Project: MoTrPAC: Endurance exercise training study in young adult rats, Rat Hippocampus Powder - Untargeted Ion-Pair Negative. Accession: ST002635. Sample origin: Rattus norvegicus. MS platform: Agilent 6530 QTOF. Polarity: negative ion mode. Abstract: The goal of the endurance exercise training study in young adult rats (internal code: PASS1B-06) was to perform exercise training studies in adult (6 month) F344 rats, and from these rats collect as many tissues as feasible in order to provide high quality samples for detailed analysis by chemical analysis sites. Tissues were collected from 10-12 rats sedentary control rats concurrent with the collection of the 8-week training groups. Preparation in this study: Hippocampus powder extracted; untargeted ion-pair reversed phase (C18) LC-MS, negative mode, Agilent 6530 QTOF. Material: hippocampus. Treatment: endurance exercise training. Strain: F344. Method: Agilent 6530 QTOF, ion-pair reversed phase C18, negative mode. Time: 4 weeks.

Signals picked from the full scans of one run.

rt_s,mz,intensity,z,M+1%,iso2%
800,795.044,1.9e3,-,-,-
800,661.033,1.9e3,-,-,-
800,833.042,1.8e3,-,-,-
800,587.023,1.7e3,-,-,-
800,617.030,1.3e3,-,-,-
800,901.051,1.2e3,-,-,-
800,913.045,1.1e3,-,-,-
800,744.043,1.1e3,-,-,-
800,818.044,9.6e2,-,-,-
801,841.042,2.0e3,-,-,-
801,717.046,1.9e3,-,-,-
801,953.044,1.7e3,-,-,-
801,875.053,1.4e3,-,-,-
801,589.033,1.3e3,-,-,-
801,593.023,1.3e3,-,-,-
801,907.055,1.3e3,1,46,-
801,609.041,1.3e3,-,-,-
801,929.056,1.3e3,-,-,-
801,810.053,1.1e3,-,-,-
801,708.036,1.0e3,-,-,-
801,559.023,1.0e3,-,-,-
801,533.018,1.0e3,-,-,-
802,865.056,2.0e3,-,-,-
802,891.052,1.7e3,-,-,-
802,595.998,1.6e3,-,-,-
802,793.037,1.5e3,-,-,-
802,889.044,1.5e3,-,-,-
802,690.040,1.4e3,-,-,-
802,585.022,1.4e3,-,-,-
802,561.033,1.3e3,-,-,-
802,937.049,1.3e3,-,-,-
802,923.051,1.1e3,-,-,-
802,746.044,1.1e3,-,-,-
802,654.057,1.1e3,-,-,-
802,971.066,1.0e3,-,-,-
803,725.038,2.1e3,-,-,-
803,751.047,1.8e3,-,-,-
803,673.036,1.8e3,-,-,-
803,631.032,1.7e3,-,-,-
803,625.037,1.6e3,-,-,-
803,603.027,1.5e3,-,-,-
803,613.033,1.3e3,-,-,-
803,646.038,1.3e3,-,-,-
803,756.048,1.2e3,-,-,-
803,748.050,1.2e3,-,-,-
803,778.041,1.1e3,-,-,-
804,663.035,2.3e3,-,-,-
804,737.038,2.3e3,-,-,-
804,641.039,1.8e3,-,-,-
804,712.034,1.5e3,-,-,-
804,579.023,1.3e3,-,-,-
804,698.053,1.3e3,-,-,-
804,555.022,1.3e3,-,-,-
804,575.026,1.3e3,-,-,-
804,899.037,1.3e3,-,-,-
804,614.033,1.0e3,-,-,-
804,798.040,9.6e2,-,-,-
805,727.036,2.9e3,1,41,-
805,735.040,2.4e3,-,-,-
805,707.042,2.1e3,-,-,-
805,835.051,2.1e3,-,-,-
805,773.041,2.0e3,-,-,-
805,781.046,2.0e3,-,-,-
805,847.044,1.9e3,-,-,-
805,681.036,1.9e3,-,-,-
805,857.049,1.7e3,-,-,-
805,472.004,1.6e3,-,-,-
805,595.030,1.6e3,-,-,-
805,933.068,1.5e3,-,-,-
805,694.041,1.3e3,-,-,-
805,784.056,1.2e3,-,-,-
805,816.047,1.1e3,-,-,-
805,610.040,1.1e3,-,-,-
805,818.062,1.1e3,-,-,-
805,596.017,9.7e2,-,-,-
806,633.034,2.1e3,-,-,-
806,777.049,2.0e3,-,-,-
806,653.033,1.9e3,-,-,-
806,659.040,1.8e3,-,-,-
806,627.027,1.8e3,1,56,-
806,873.051,1.6e3,-,-,-
806,623.022,1.5e3,-,-,-
806,877.048,1.4e3,-,-,-
806,700.040,1.3e3,-,-,-
806,802.054,1.2e3,-,-,-
806,555.012,1.2e3,-,-,-
806,780.051,1.2e3,-,-,-
806,732.042,1.1e3,-,-,-
806,939.063,1.0e3,-,-,-
807,689.037,2.5e3,-,-,-
807,753.044,2.3e3,-,-,-
807,817.044,2.2e3,-,-,-
807,687.038,1.8e3,-,-,-
807,615.027,1.6e3,1,54,-
807,674.036,1.2e3,-,-,-
807,822.064,1.0e3,-,-,-
808,659.029,2.2e3,-,-,-
808,703.044,2.1e3,1,67,-
808,637.029,2.1e3,1,51,-
808,669.029,2.0e3,-,-,-
